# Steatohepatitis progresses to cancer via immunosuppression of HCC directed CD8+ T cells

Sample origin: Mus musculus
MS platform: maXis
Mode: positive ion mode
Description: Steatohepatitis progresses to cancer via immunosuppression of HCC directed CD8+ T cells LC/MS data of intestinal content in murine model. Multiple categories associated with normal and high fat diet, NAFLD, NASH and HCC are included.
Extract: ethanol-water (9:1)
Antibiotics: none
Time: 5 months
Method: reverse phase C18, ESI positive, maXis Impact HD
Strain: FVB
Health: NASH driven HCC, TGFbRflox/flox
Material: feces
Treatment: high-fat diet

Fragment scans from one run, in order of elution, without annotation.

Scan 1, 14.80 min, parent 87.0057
77.001(26)
84.017(47)
87.005(100)

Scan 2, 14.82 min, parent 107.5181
77.003(16)
84.013(6)
86.009(100)
87.006(27)
87.022(9)
89.965(8)
90.947(6)
93.021(36)
94.935(9)
95.014(91)
95.056(4)
96.009(38)
97.957(4)
98.952(13)
99.016(6)
105.030(8)

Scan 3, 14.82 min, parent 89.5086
78.001(9)
86.008(12)
87.006(100)

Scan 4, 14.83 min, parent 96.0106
85.010(41)
85.964(45)
86.007(100)
88.952(25)
93.023(84)
94.011(37)
96.010(45)

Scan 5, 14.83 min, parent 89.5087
78.001(10)
86.008(9)
87.006(100)

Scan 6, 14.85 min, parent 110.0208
78.001(12)
86.009(11)
87.006(100)
95.013(5)
96.011(74)
97.011(5)
98.015(11)
99.014(35)
105.016(9)

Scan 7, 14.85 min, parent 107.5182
77.003(14)
84.017(33)
86.008(100)
86.030(16)
87.004(13)
87.022(15)
88.956(9)
93.023(40)
95.012(60)
96.011(28)
97.952(9)
98.017(35)
98.950(9)

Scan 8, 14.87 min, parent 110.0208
78.001(12)
86.007(10)
87.006(100)
95.014(7)
96.011(68)
97.010(5)
98.015(10)
99.014(46)
105.016(10)
108.019(5)

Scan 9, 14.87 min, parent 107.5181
77.001(10)
78.001(26)
82.984(15)
86.007(100)
87.006(36)
93.021(90)
95.012(79)
96.014(19)
98.014(14)
102.030(11)
104.022(15)

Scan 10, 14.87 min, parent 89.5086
78.001(9)
86.008(13)
87.006(100)

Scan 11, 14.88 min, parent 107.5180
75.011(12)
77.007(10)
78.001(9)
78.948(6)
84.018(9)
86.007(60)
87.006(17)
88.001(12)
93.022(100)
95.012(61)
96.010(25)
96.027(10)
97.954(7)
100.946(7)
102.026(10)
105.016(9)
105.033(10)
106.015(7)

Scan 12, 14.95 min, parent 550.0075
88.954(10)
95.010(13)
113.966(23)
115.959(54)
133.970(48)
151.979(12)
297.821(9)
460.968(10)
471.896(11)
496.818(9)
498.397(10)
525.997(19)
526.504(12)
526.995(100)
527.498(65)
528.501(16)
537.999(17)
538.503(18)

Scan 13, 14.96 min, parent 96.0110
78.002(8)
86.008(11)
87.006(100)
90.949(11)
96.011(50)

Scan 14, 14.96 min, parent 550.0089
74.935(9)
115.961(18)
184.958(7)
198.965(6)
266.905(6)
501.171(6)
518.002(10)
526.993(100)
527.495(20)
528.003(7)
529.248(5)
529.531(8)
538.017(6)
538.504(71)
539.007(15)
539.510(11)
540.493(9)
540.533(6)

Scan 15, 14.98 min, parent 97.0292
78.001(8)
86.008(12)
87.006(100)
88.006(5)
93.020(5)

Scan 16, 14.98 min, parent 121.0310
78.988(19)
79.018(12)
85.007(9)
89.967(20)
90.949(34)
93.022(11)
98.988(9)
99.014(11)
99.948(95)
104.009(9)
106.015(10)
108.958(16)
109.940(13)
113.964(100)
114.979(18)
117.954(30)
118.965(18)
119.051(9)

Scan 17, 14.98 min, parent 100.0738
78.001(10)
87.006(100)
88.008(5)
90.950(12)
96.011(56)
98.009(6)
